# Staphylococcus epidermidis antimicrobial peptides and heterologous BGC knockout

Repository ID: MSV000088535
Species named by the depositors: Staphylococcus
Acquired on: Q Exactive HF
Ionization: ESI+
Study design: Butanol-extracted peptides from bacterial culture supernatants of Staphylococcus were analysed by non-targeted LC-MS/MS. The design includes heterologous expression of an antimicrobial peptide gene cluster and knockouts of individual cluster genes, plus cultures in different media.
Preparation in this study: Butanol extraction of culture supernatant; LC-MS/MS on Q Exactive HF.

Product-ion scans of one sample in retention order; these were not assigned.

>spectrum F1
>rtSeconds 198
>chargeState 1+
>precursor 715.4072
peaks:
128.9638;2
215.0359;2
227.0371;3
229.0527;11
241.0519;3
243.0310;3
245.0472;50
249.0571;2
255.0676;4
257.0833;7
259.0627;3
265.0527;3
267.0352;3
267.0678;100
268.0659;2
271.0610;3
273.0414;2
275.0580;5
283.0618;5
285.0786;45
303.3147;3
303.3519;3
308.0945;3
331.1349;3
349.1458;32
367.1566;30
369.1925;3
385.1663;14
$$$$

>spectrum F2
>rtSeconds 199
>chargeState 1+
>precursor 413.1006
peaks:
69.9122;6
96.9041;5
104.0281;6
145.0760;12
155.0889;6
178.0424;12
193.0529;10
221.0476;100
243.0292;9
257.0250;15
279.0061;22
301.2398;6
303.3183;8
339.0273;10
413.1022;38
$$$$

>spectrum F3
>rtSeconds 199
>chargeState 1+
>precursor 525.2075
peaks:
84.9010;4
185.0467;5
219.7591;8
219.7823;15
245.0891;7
259.0788;6
275.1113;28
315.1478;7
344.6766;4
349.0044;6
480.1835;38
496.8332;5
525.2060;100
$$$$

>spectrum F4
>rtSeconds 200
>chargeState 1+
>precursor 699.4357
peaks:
229.0748;14
241.1101;5
247.0851;4
251.0951;4
255.0911;2
259.1219;3
269.1058;25
287.1160;4
333.1737;15
351.1841;22
369.1949;100
387.2053;26
410.2220;3
$$$$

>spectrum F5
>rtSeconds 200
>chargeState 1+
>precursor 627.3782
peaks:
145.0049;4
183.0981;4
203.0587;6
229.0746;9
231.0626;3
236.0517;3
244.1913;4
246.9794;4
247.0858;8
269.1058;28
287.1150;5
303.3195;9
315.1488;11
333.1743;13
350.9984;16
351.1834;23
369.1950;100
387.2041;32
$$$$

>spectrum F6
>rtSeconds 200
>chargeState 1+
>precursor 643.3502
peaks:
56.0613;6
66.0654;6
103.9122;6
139.0958;6
229.0525;11
245.0470;38
249.7941;6
257.0834;10
267.0680;100
285.0788;41
303.3153;14
331.1258;7
349.1454;31
350.9966;7
367.1565;24
$$$$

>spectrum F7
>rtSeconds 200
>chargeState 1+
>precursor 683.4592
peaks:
74.9193;4
97.9478;4
103.0959;5
209.0576;4
210.2048;5
213.0957;12
215.1136;5
219.0881;16
225.1327;6
231.1080;11
243.1436;13
253.1288;36
271.1385;18
276.2118;5
317.1959;18
335.2073;60
353.2187;100
371.2287;33
394.2497;6
549.1033;4
$$$$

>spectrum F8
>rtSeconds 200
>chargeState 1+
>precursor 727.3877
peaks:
148.1382;5
230.2805;5
275.0388;8
303.3450;15
315.0678;11
317.2088;14
353.2297;8
366.2701;6
375.2118;100
397.1475;29
415.1599;12
472.8300;6
591.2853;10
$$$$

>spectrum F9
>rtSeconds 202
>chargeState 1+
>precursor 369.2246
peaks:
55.0551;4
56.9655;9
83.0861;5
91.0544;2
102.1234;2
183.1004;4
199.0643;6
211.0643;5
213.0797;16
217.0754;6
217.1796;7
217.2051;5
225.0795;5
229.0750;40
231.0909;11
239.0958;7
241.1110;22
243.0908;6
247.0859;19
251.0953;20
255.0907;7
255.1195;3
257.0713;3
257.1079;2
258.0776;2
259.1213;14
269.1062;100
273.1006;4
287.1165;21
303.3148;2
303.3504;2
315.1635;3
327.0784;9
333.1735;62
351.1834;74
369.2277;81
$$$$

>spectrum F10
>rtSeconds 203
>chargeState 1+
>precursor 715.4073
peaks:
72.9376;2
201.0370;3
227.0361;5
229.0523;13
237.0578;2
239.0729;2
241.0521;3
243.0307;3
245.0471;68
249.0579;3
255.0672;4
257.0829;8
259.0623;3
263.0576;2
265.0526;3
267.0677;100
268.0650;4
271.0621;4
273.0416;4
275.0581;6
283.0619;3
285.0784;43
308.0935;5
331.1357;3
349.1461;40
367.1567;36
385.1667;15
$$$$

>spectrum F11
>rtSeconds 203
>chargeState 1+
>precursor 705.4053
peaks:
217.0817;3
253.0553;7
257.0656;4
261.0609;3
267.0714;3
275.0765;12
279.0713;7
293.0868;11
339.1432;8
357.1549;8
375.1640;20
375.2117;100
393.1571;3
411.1616;4
429.1763;3
433.1861;4
451.1967;4
469.2077;2
533.2758;2
551.2819;2
$$$$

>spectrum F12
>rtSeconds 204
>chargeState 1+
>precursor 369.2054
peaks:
55.0552;2
56.9655;7
83.0858;6
183.0992;4
199.0638;7
211.0648;6
213.0803;14
217.0744;7
217.9821;11
221.1372;3
225.0791;6
229.0750;85
231.0904;7
237.0797;6
239.0952;5
241.1107;19
243.0901;8
247.0850;34
251.0957;21
255.0904;11
255.1182;4
257.0710;3
257.1048;4
258.0773;6
259.1223;14
261.1004;2
269.1060;93
287.1170;24
292.1213;4
303.3169;3
315.1635;5
321.3570;3
327.0795;12
333.1736;81
351.1837;100
365.2014;3
$$$$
